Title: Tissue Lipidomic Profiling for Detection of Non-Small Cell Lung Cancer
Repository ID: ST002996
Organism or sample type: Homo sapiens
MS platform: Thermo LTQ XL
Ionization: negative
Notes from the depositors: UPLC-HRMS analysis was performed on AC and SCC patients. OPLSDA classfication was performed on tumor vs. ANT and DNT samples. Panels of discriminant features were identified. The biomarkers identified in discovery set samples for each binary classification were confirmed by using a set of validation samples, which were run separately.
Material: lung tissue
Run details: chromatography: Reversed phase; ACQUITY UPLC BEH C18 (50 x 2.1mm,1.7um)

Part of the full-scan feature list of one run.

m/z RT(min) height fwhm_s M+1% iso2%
847.574 7.89 8.9e4 20 - -
101.510 7.89 4.6e4 16 - -
700.523 7.91 5.3e5 32 - -
649.512 7.91 2.6e5 14 - -
141.019 7.91 1.1e5 31 - -
610.531 7.91 7.2e4 16 - -
161.044 7.91 7.0e4 34 - -
116.024 7.95 1.1e5 34 - -
809.517 7.95 9.1e4 24 - -
862.595 7.95 7.2e4 34 - -
146.044 7.95 6.5e4 28 - -
165.018 7.95 6.2e4 35 - -
826.596 7.97 1.0e5 12 - -
774.943 7.97 9.1e4 21 - -
847.547 7.97 6.9e4 10 - -
204.004 7.97 5.4e4 7 - -
912.567 7.97 5.1e4 9 - -
139.013 7.97 4.9e4 43 - -
812.579 7.99 3.3e5 22 48 -
249.977 7.99 8.0e4 23 - -
728.557 8.02 1.6e5 14 66 -
115.919 8.02 1.5e5 22 - -
794.566 8.02 1.3e5 15 - -
132.029 8.02 8.5e4 13 - -
133.013 8.04 3.4e5 47 - -
701.532 8.04 1.5e5 18 - -
821.565 8.04 7.7e4 15 - -
148.014 8.04 7.7e4 20 - -
123.900 8.04 6.8e4 24 - -
155.035 8.04 6.8e4 8 - -
758.533 8.04 6.8e4 32 - -
193.014 8.04 5.4e4 16 - -
825.564 8.08 3.5e5 16 - -
128.034 8.08 9.0e4 15 - -
119.023 8.08 8.6e4 41 - -
830.487 8.08 6.6e4 24 - -
859.532 8.08 5.8e4 7 - -
116.034 8.08 5.0e4 26 - -
135.969 8.08 3.5e4 10 - -
853.642 8.10 3.6e5 38 21 -
786.561 8.10 8.9e4 18 - -
134.863 8.10 7.8e4 40 - -
853.578 8.10 6.0e4 37 - -
113.987 8.10 5.0e4 34 - -
770.569 8.12 3.5e5 15 46 -
727.528 8.12 1.9e5 12 - -
207.649 8.12 8.4e4 24 - -
875.620 8.12 7.0e4 12 - -
823.589 8.12 6.3e4 14 - -
897.585 8.12 5.4e4 26 - -
151.039 8.12 3.6e4 18 - -
898.579 8.13 2.1e5 22 62 -
201.988 8.13 7.0e4 52 - -
928.590 8.13 6.4e4 25 - -
126.903 8.13 3.9e4 23 - -
166.024 8.13 3.0e4 16 - -
854.643 8.15 1.9e5 17 20 -
830.509 8.15 1.8e5 27 52 -
852.575 8.15 1.3e5 33 - -
538.519 8.15 7.1e4 17 - -
144.019 8.15 6.8e4 58 - -
883.532 8.15 5.2e4 17 - -
127.972 8.15 5.1e4 16 - -
122.006 8.15 4.8e4 16 - -
207.900 8.15 4.1e4 17 - -
294.178 8.15 3.9e4 11 - -
574.496 8.19 2.5e5 12 39 31
830.524 8.19 1.4e5 21 - -
874.616 8.19 1.2e5 18 - -
176.009 8.19 1.2e5 36 - -
211.035 8.19 1.1e5 28 - -
879.594 8.19 6.0e4 20 - -
162.981 8.19 5.6e4 15 - -
836.581 8.19 4.3e4 8 - -
111.007 8.19 4.0e4 11 - -
181.070 8.19 3.8e4 9 - -
738.535 8.21 2.9e5 34 18 -
160.998 8.21 1.7e5 302 - -
601.515 8.21 1.2e5 16 - -
820.562 8.21 9.4e4 24 - -
809.569 8.21 7.2e4 29 - -
158.081 8.21 4.5e4 13 - -
159.001 8.21 4.0e4 15 - -
187.025 8.21 3.8e4 17 - -
233.154 8.23 5.1e4 33 - -
864.606 8.25 2.3e5 27 - -
772.593 8.25 1.4e5 18 - -
197.009 8.25 5.4e4 14 - -
179.045 8.25 4.7e4 17 - -
236.104 8.25 4.2e4 18 - -
878.590 8.27 1.0e5 38 - -
132.866 8.27 9.8e4 32 - -
778.499 8.27 8.2e4 12 - -
795.585 8.27 6.1e4 10 - -
698.910 8.27 5.6e4 21 - -
107.023 8.27 5.2e4 10 - -
155.035 8.27 5.2e4 9 - -
115.038 8.27 4.7e4 8 - -
859.533 8.27 4.5e4 7 - -
215.893 8.27 3.4e4 13 - -
179.008 8.30 1.1e5 100 - -
159.030 8.30 9.2e4 29 - -
146.034 8.30 6.8e4 35 - -
660.556 8.30 5.8e4 19 - -
135.001 8.30 5.7e4 29 - -
596.470 8.32 4.9e4 5 - -
271.227 8.32 4.3e4 26 - -
900.585 8.32 4.3e4 9 - -
215.993 8.32 3.6e4 9 - -
910.550 8.32 3.6e4 8 - -
715.575 8.32 3.5e4 8 - -
111.018 8.34 7.7e4 172 - -
112.002 8.34 3.1e4 10 - -
865.614 8.36 9.6e4 43 - -
131.070 8.36 3.1e4 11 - -
185.081 8.36 3.0e4 17 - -
144.044 8.38 5.0e4 17 - -
171.101 8.38 4.3e4 12 - -
204.956 8.38 4.1e4 21 - -
121.003 8.41 4.6e5 49 - -
866.626 8.41 3.6e5 19 - -
747.564 8.41 2.7e5 101 - -
136.998 8.41 1.8e5 38 - -
212.020 8.41 1.2e5 71 - -
188.020 8.41 6.4e4 43 - -
231.999 8.41 4.6e4 25 - -
152.009 8.41 4.5e4 17 - -
112.998 8.41 4.2e4 10 - -
171.065 8.41 4.1e4 27 - -
777.609 8.43 4.5e5 28 38 -
692.513 8.43 9.6e4 28 - -
144.065 8.43 4.9e4 9 - -
213.988 8.43 4.6e4 11 - -
238.891 8.43 3.4e4 13 - -
610.538 8.43 3.1e4 8 - -
159.065 8.45 8.0e4 19 - -
686.512 8.45 7.1e4 18 - -
209.009 8.45 7.0e4 25 - -
143.070 8.45 3.0e4 13 - -
181.014 8.47 5.1e5 414 - -
763.533 8.47 2.9e5 25 - -
138.008 8.47 4.7e4 16 - -
151.997 8.51 8.7e4 32 - -
720.538 8.51 5.9e4 14 - -
813.527 8.53 1.9e5 9 - -
210.005 8.53 1.2e5 130 - -
191.636 8.53 7.6e4 24 - -
875.473 8.53 6.9e4 20 - -
218.010 8.53 5.3e4 36 - -
131.033 8.55 5.8e4 12 - -
193.888 8.57 8.9e4 24 - -
1027.250 8.57 7.5e4 18 - -
177.004 8.57 7.5e4 64 - -
227.020 8.57 7.4e4 42 - -
215.020 8.57 6.4e4 31 - -
234.015 8.57 5.3e4 22 - -
698.909 8.57 5.3e4 13 - -
133.998 8.59 4.6e5 14 - -
881.609 8.59 2.0e5 19 - -
775.474 8.59 1.8e5 35 62 -
770.552 8.59 1.3e5 6 - -
201.004 8.59 1.1e5 88 - -
180.030 8.59 9.0e4 45 - -
766.479 8.61 9.8e4 23 - -
213.988 8.61 5.4e4 20 - -
121.028 8.63 2.3e5 101 - -
775.454 8.63 8.5e4 12 - -
197.388 8.63 7.6e4 32 - -
223.027 8.63 5.8e4 9 - -
854.644 8.63 5.0e4 15 - -
598.532 8.65 1.2e5 13 - -
192.022 8.65 8.1e4 49 - -
283.264 8.65 7.3e4 34 - -
248.972 8.65 6.4e4 42 - -
208.025 8.66 7.0e4 59 - -
294.178 8.66 4.9e4 9 - -
224.020 8.68 1.1e5 97 - -
702.513 8.68 8.0e4 17 - -
204.004 8.68 8.0e4 72 - -
242.175 8.68 4.8e4 21 - -
601.514 8.68 4.7e4 8 - -
788.447 8.70 1.4e5 35 - -
196.983 8.70 1.0e5 65 - -
135.018 8.70 5.5e4 6 - -
159.001 8.70 5.0e4 21 - -
180.004 8.70 3.9e4 13 - -
788.642 8.72 8.5e4 15 - -
129.054 8.72 6.8e4 48 - -
111.007 8.72 5.9e4 12 - -
772.593 8.72 5.9e4 8 - -
197.137 8.74 1.5e5 33 - -
817.570 8.74 8.3e4 53 - -
622.541 8.78 6.5e4 10 - -
182.018 8.78 5.4e4 14 - -
162.981 8.78 4.4e4 9 - -
801.564 8.80 3.8e5 54 - -
789.611 8.80 2.0e5 27 - -
769.502 8.80 7.8e4 29 - -
911.562 8.80 6.5e4 17 - -
786.564 8.80 5.5e4 7 - -
